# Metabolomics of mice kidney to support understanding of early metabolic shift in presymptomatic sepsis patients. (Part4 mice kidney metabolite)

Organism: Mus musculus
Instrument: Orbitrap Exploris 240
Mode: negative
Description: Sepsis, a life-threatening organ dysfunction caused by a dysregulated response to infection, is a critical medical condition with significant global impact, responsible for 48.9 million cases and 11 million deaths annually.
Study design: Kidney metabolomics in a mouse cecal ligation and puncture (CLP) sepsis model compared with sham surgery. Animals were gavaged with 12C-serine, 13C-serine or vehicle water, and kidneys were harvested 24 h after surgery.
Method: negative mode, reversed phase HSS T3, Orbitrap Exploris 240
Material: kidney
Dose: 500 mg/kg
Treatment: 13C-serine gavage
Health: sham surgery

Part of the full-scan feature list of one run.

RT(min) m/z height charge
7.18 529.249 5.1e4 -
7.19 342.240 8.0e4 -
7.19 195.103 6.8e4 -
7.19 415.235 6.6e4 -
7.19 398.191 5.0e4 -
7.20 527.270 1.0e5 -
7.20 459.283 7.2e4 -
7.20 388.245 6.9e4 -
7.20 449.254 6.6e4 -
7.20 413.277 6.2e4 -
7.21 335.110 1.0e5 -
7.22 895.978 8.4e4 2
7.22 919.483 6.0e4 -
7.22 543.265 5.4e4 -
7.22 635.340 5.3e4 -
7.23 211.098 3.0e5 1
7.23 255.066 3.0e5 -
7.23 406.198 2.6e5 1
7.23 102.949 2.4e5 -
7.23 575.270 9.7e4 -
7.23 507.282 7.2e4 -
7.23 497.254 5.1e4 -
7.23 520.192 5.0e4 -
7.25 185.082 1.8e5 -
7.25 183.005 1.1e5 -
7.25 167.108 8.0e4 -
7.25 504.233 5.5e4 -
7.25 360.239 5.2e4 -
7.26 390.240 2.4e5 1
7.26 484.153 2.3e5 -
7.26 249.032 1.0e5 -
7.26 243.124 9.3e4 -
7.26 593.307 4.8e4 -
7.27 611.414 3.2e5 1
7.27 299.934 1.7e5 -
7.27 301.932 6.3e4 -
7.28 270.020 1.9e5 -
7.28 209.080 9.3e4 -
7.28 299.096 5.1e4 -
7.28 476.273 4.9e4 1
